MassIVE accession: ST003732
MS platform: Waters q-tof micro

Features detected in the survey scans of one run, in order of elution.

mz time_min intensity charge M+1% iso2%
90.420 5.47 1.4e3 - - -
800.616 5.47 3.8e3 - - -
90.218 5.47 2.1e3 - - -
89.967 5.47 1.6e3 - - -
771.572 5.47 1.5e3 - - -
716.561 5.48 4.8e3 1 46 -
785.529 5.48 2.5e3 1 43 -
765.527 5.48 2.6e3 - - -
313.275 5.49 2.7e3 - - -
624.556 5.49 2.6e3 1 65 -
531.477 5.49 1.6e3 - - -
827.651 5.49 1.5e3 - - -
795.590 5.49 1.3e3 - - -
805.593 5.49 1.1e4 1 63 -
788.678 5.49 6.4e3 - - -
784.522 5.49 4.8e3 - - -
563.503 5.49 3.1e3 1 30 -
778.618 5.49 6.5e3 1 35 -
761.610 5.49 4.4e3 - - -
851.667 5.49 4.0e3 - - -
756.632 5.49 2.9e3 1 69 -
826.578 5.49 2.5e3 - - -
764.602 5.49 2.2e3 - - -
149.023 5.49 2.1e3 - - -
339.290 5.49 1.9e3 - - -
801.624 5.49 1.5e3 - - -
325.275 5.50 2.1e3 - - -
878.661 5.50 1.7e3 1 41 -
732.548 5.50 1.4e3 - - -
858.513 5.50 1.3e3 - - -
686.571 5.50 5.1e3 1 45 -
598.539 5.50 2.6e3 - - -
826.562 5.50 1.5e3 - - -
858.524 5.50 1.4e3 - - -
791.558 5.50 5.0e3 1 36 -
707.496 5.50 2.4e3 - - -
629.512 5.50 2.1e3 1 49 -
827.583 5.50 1.7e3 - - -
807.629 5.51 6.5e3 1 55 -
836.611 5.51 3.3e3 - - -
691.522 5.51 2.8e3 1 67 -
870.629 5.51 1.9e3 1 57 -
816.567 5.51 1.4e3 - - -
820.613 5.51 6.7e3 - - -
758.591 5.51 3.2e3 - - -
708.504 5.51 2.2e3 - - -
812.546 5.51 2.1e3 - - -
387.290 5.51 2.0e3 - - -
810.603 5.52 5.8e3 - - -
851.620 5.52 1.9e3 - - -
274.093 5.52 1.6e3 - - -
204.088 5.52 1.6e3 - - -
842.586 5.52 1.6e3 - - -
784.618 5.52 1.5e3 - - -
797.598 5.52 1.6e3 - - -
667.526 5.52 5.5e3 - - -
844.616 5.52 4.0e3 1 50 -
639.573 5.52 2.2e3 1 52 -
361.275 5.52 1.9e3 - - -
818.548 5.52 1.8e3 - - -
718.570 5.52 1.8e3 1 51 -
512.317 5.52 1.5e3 - - -
835.667 5.53 4.5e3 - - -
805.636 5.53 4.3e3 - - -
551.377 5.53 2.8e3 - - -
834.634 5.53 1.9e3 - - -
819.566 5.53 1.5e3 - - -
646.548 5.53 1.3e3 - - -
825.615 5.54 8.5e3 - - -
831.691 5.54 8.4e3 1 38 -
662.573 5.54 7.8e3 1 43 -
683.502 5.54 5.2e3 1 44 18
811.651 5.54 4.1e3 - - -
836.659 5.54 3.2e3 - - -
878.594 5.54 2.8e3 - - -
690.602 5.54 1.4e3 - - -
837.625 5.54 5.6e3 1 57 29
806.611 5.54 4.4e3 1 55 -
889.644 5.54 4.4e3 1 56 -
791.564 5.54 4.2e3 - - -
888.644 5.54 4.2e3 - - -
693.544 5.54 3.6e3 1 45 -
843.660 5.54 3.1e3 - - -
668.533 5.54 2.6e3 - - -
876.681 5.54 2.5e3 1 64 -
623.617 5.54 2.2e3 1 44 -
750.631 5.54 1.6e3 - - -
860.685 5.54 1.4e3 - - -
898.705 5.54 1.3e3 - - -
689.589 5.55 2.1e3 - - -
836.561 5.55 1.6e3 - - -
645.533 5.55 1.5e3 - - -
671.558 5.55 1.4e3 1 58 -
587.553 5.55 2.6e3 - - -
785.579 5.55 1.3e3 - - -
816.580 5.56 1.5e3 - - -
626.586 5.56 1.3e3 - - -
879.607 5.56 2.5e3 1 46 -
892.600 5.56 3.3e3 1 43 21
814.561 5.56 3.1e3 - - -
